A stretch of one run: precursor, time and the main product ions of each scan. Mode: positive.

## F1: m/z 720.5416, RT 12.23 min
234.148:111, 260.135:81, 278.138:193, 324.145:177, 436.265:73, 452.297:135, 454.281:67, 496.289:286, 497.294:155, 502.383:75, 548.395:115, 608.415:229, 609.417:147, 720.542:999

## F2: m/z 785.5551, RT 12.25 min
145.096:487, 206.117:521, 279.082:487, 433.372:580, 595.406:418, 618.457:461, 673.445:359, 674.456:777, 677.418:504, 725.562:410, 729.532:555, 767.570:478, 782.539:427, 785.565:999

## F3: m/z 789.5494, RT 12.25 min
128.103:78, 279.086:152, 280.099:102, 393.156:55, 505.287:86, 548.393:76, 617.397:99, 619.421:67, 674.465:70, 677.425:196, 678.433:100, 786.588:393, 787.589:203, 789.548:999

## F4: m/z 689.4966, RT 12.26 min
365.272:64, 391.184:40, 447.250:64, 465.243:190, 529.915:54, 533.376:47, 577.373:261, 578.375:137, 579.385:86, 580.419:46, 686.614:47, 687.519:590, 687.920:54, 689.500:999

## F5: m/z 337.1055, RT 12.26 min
110.093:72, 197.112:72, 237.186:50, 240.152:92, 320.303:105, 335.194:67, 335.205:54, 335.295:55, 337.105:999

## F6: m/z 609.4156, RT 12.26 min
355.065:30, 551.488:24, 606.429:28, 609.417:999

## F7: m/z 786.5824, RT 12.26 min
235.096:136, 279.085:422, 505.272:159, 548.397:123, 565.299:137, 604.436:103, 617.401:198, 674.458:298, 677.424:248, 678.417:268, 679.449:126, 729.519:142, 784.564:323, 786.585:999

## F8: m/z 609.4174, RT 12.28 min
123.044:8, 221.986:8, 369.206:15, 370.205:8, 441.231:13, 443.232:8, 569.207:8, 606.426:10, 607.011:7, 607.429:8, 609.415:999

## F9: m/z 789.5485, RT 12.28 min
207.103:39, 235.099:67, 279.085:94, 297.097:39, 565.307:42, 617.398:76, 677.422:99, 678.437:56, 729.530:49, 785.569:49, 786.036:39, 786.582:191, 787.588:154, 789.549:999

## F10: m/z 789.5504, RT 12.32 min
207.102:43, 235.096:60, 251.092:33, 279.087:245, 297.098:82, 505.277:51, 617.402:99, 677.425:95, 678.430:50, 729.529:129, 730.532:70, 786.588:73, 787.588:67, 789.550:999

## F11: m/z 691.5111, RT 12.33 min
353.126:25, 449.245:23, 465.246:32, 466.254:51, 467.256:34, 468.269:22, 577.371:35, 578.376:43, 579.383:135, 580.387:40, 581.390:26, 688.507:19, 689.495:381, 691.511:999

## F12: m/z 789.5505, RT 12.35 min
207.102:59, 233.082:53, 235.097:48, 261.074:48, 279.087:252, 280.090:64, 297.096:146, 617.402:78, 618.405:48, 677.421:105, 729.527:166, 730.528:60, 786.582:81, 789.549:999

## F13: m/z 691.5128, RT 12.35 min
449.249:47, 465.241:31, 466.243:24, 467.261:54, 468.271:35, 577.370:54, 578.378:31, 579.387:174, 580.385:36, 581.387:19, 603.448:16, 653.318:18, 689.494:198, 691.510:999

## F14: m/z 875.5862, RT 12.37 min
221.083:170, 245.083:124, 259.097:225, 277.107:224, 287.090:304, 305.101:483, 323.112:999, 324.114:146, 379.172:149, 704.448:133, 815.560:182, 872.618:152, 873.626:114, 875.585:800

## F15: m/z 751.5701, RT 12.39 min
407.342:63, 469.313:38, 470.307:38, 513.399:56, 645.438:44, 691.485:39, 693.339:56, 709.375:84, 710.381:91, 711.385:76, 712.378:42, 748.532:93, 748.668:68, 751.569:999

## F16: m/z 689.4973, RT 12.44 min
335.110:32, 353.121:41, 447.232:31, 465.244:192, 466.254:56, 523.319:24, 577.373:347, 578.373:207, 579.384:130, 580.385:47, 581.398:29, 686.440:28, 687.461:35, 689.496:999

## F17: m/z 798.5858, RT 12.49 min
558.399:75, 574.340:134, 575.336:90, 686.457:186, 687.461:117, 795.583:72, 796.094:90, 796.599:90, 797.084:45, 798.583:999

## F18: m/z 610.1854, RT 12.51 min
147.065:274, 149.045:474, 221.085:387, 239.096:475, 267.001:448, 281.054:322, 285.009:664, 299.061:577, 355.070:999, 356.071:417, 357.066:313, 400.983:252, 418.993:313, 610.183:883

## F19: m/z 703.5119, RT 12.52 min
224.077:80, 279.192:119, 280.205:82, 367.138:60, 479.268:166, 480.258:80, 539.143:82, 591.386:362, 592.395:137, 593.393:64, 645.500:73, 700.536:82, 701.544:107, 703.509:999

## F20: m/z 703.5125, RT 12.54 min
349.120:12, 367.133:13, 406.326:7, 461.241:17, 479.259:72, 480.263:35, 535.325:12, 591.387:216, 592.388:73, 593.398:17, 647.456:10, 701.064:10, 701.516:8, 703.512:999

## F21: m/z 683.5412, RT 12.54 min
161.061:72, 163.080:60, 181.049:138, 209.085:53, 235.061:97, 253.066:107, 254.075:96, 309.131:140, 310.137:74, 327.147:83, 439.268:105, 440.272:63, 683.542:999

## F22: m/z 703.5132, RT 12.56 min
349.123:9, 367.136:8, 405.188:9, 423.202:7, 461.249:18, 479.261:83, 480.264:29, 535.320:10, 591.387:199, 592.389:65, 593.392:18, 594.386:7, 701.532:6, 703.511:999

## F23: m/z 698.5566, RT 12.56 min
163.075:94, 181.050:108, 191.070:56, 235.056:92, 237.078:88, 253.070:130, 254.073:69, 271.082:74, 429.086:55, 439.272:68, 479.257:410, 479.315:60, 551.441:56, 591.385:999

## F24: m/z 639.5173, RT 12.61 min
255.249:49, 411.315:44, 520.752:50, 639.518:999

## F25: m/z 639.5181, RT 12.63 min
571.491:25, 637.508:53, 637.572:18, 639.519:999

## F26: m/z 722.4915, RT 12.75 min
439.203:226, 495.267:659, 496.268:274, 497.273:52, 551.327:390, 552.332:115, 607.394:197, 608.396:58, 663.455:999, 664.458:362, 665.456:65, 685.435:773, 686.437:309, 686.510:49

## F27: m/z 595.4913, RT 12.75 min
235.176:59, 593.345:38, 595.491:999

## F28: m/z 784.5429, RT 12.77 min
107.071:52, 122.097:999, 123.098:103, 124.088:108, 495.272:68, 551.327:56, 552.345:30, 607.397:25, 608.388:23, 663.460:130, 664.456:47, 665.459:30, 666.475:22, 784.552:32

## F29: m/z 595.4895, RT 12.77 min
367.282:40, 593.329:54, 595.492:999

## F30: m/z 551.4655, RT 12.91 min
456.532:37, 549.346:24, 551.466:999

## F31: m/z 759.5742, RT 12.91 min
178.104:57, 365.261:62, 495.261:43, 759.576:999

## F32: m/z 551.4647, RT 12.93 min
130.162:18, 549.480:17, 551.465:999

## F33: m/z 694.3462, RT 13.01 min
575.353:35, 597.269:42, 637.286:101, 638.287:38, 639.286:68, 652.156:34, 653.318:999, 653.463:27, 654.214:26, 654.322:450, 655.315:437, 656.323:168, 657.312:24, 690.994:41

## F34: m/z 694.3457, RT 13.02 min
194.085:31, 465.146:29, 582.369:30, 599.252:32, 638.289:36, 639.284:38, 640.293:33, 652.706:28, 653.319:999, 654.322:479, 654.471:35, 655.316:443, 656.319:120, 690.561:29

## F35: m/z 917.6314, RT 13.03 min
201.093:80, 261.101:102, 305.100:109, 315.086:92, 351.110:302, 407.186:86, 445.262:86, 857.613:189, 858.632:101, 860.630:84, 897.358:79, 914.673:184, 915.664:138, 917.633:999

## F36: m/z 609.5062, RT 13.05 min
348.107:81, 606.351:55, 606.432:96, 609.506:999

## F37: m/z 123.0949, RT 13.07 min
82.054:201, 103.953:434, 105.952:304, 106.066:569, 107.071:999, 108.074:141, 121.090:226, 123.093:604

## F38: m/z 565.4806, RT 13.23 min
310.307:51, 563.355:57, 563.437:80, 565.482:999

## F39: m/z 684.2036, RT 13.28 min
147.066:393, 149.044:593, 221.083:503, 225.044:694, 285.008:537, 299.060:405, 341.019:476, 355.072:440, 359.030:910, 419.001:258, 429.088:491, 430.096:268, 431.087:259, 684.201:999

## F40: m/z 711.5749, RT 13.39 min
709.557:68, 709.696:85, 711.573:999

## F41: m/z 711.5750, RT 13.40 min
257.277:47, 667.320:30, 669.331:34, 709.567:34, 711.572:999

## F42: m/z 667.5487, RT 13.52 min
665.502:52, 667.548:999

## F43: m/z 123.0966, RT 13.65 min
106.065:999, 107.073:856, 108.080:348, 121.090:422, 123.094:341

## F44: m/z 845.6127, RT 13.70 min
207.098:48, 235.095:38, 279.087:145, 280.092:35, 297.097:103, 561.340:45, 673.468:57, 733.484:90, 734.488:61, 785.588:119, 786.592:54, 842.647:81, 843.653:71, 845.611:999

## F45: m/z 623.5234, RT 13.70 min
622.143:21, 623.302:21, 623.445:24, 623.521:999, 623.716:25

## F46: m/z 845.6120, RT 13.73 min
207.100:43, 217.083:39, 251.094:32, 279.085:153, 297.093:42, 673.470:50, 730.529:37, 733.482:73, 785.588:59, 786.593:37, 787.595:31, 842.650:91, 843.650:58, 845.610:999

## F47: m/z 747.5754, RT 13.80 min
523.322:59, 635.447:180, 636.447:54, 693.342:45, 709.375:164, 710.399:53, 711.388:60, 745.551:47, 747.572:999

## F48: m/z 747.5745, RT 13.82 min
282.176:91, 523.329:142, 633.415:69, 633.462:73, 635.451:259, 636.451:91, 637.455:87, 709.376:223, 710.375:130, 711.373:97, 745.571:108, 747.575:999

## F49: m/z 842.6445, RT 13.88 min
207.100:112, 233.082:218, 251.096:117, 261.077:161, 279.089:999, 280.090:124, 297.099:289, 298.096:112, 477.321:96, 673.465:92, 674.464:89, 733.491:259, 785.589:318, 840.639:95

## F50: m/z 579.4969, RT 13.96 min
407.869:12, 576.374:11, 576.430:9, 577.389:12, 579.497:999

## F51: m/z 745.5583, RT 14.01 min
409.170:62, 477.368:73, 521.309:140, 633.429:304, 634.438:89, 635.438:100, 710.375:68, 711.366:58, 743.564:127, 745.556:999

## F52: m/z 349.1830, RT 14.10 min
323.966:79, 347.167:253, 347.251:58, 349.183:999

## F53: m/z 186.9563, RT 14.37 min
102.994:118, 116.970:228, 118.966:131, 121.008:242, 141.957:114, 144.024:159, 145.008:679, 145.929:106, 146.016:184, 163.019:999, 163.943:102, 164.032:188, 172.020:199, 181.030:307

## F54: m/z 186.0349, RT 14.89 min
64.091:78, 101.016:97, 102.997:209, 116.970:52, 121.005:167, 139.022:78, 142.955:57, 144.029:51, 145.008:999, 146.015:110, 163.017:831, 177.186:76, 181.027:103, 183.055:85

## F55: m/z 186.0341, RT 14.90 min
98.973:76, 102.999:164, 116.971:62, 121.008:122, 122.009:85, 130.973:80, 145.007:545, 145.931:67, 147.022:77, 160.970:83, 163.018:999, 164.019:157, 181.031:94, 186.032:84

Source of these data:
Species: Tunicata
Mass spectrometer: Bruker Maxis qTOF
Preparation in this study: Tunicate extracts analysed on a Bruker Maxis qTOF mass spectrometer.
Setting: South Africa marine collection
Material: tunicate extract
Method: Bruker Maxis qTOF
Dataset: South African Tunicate Collection
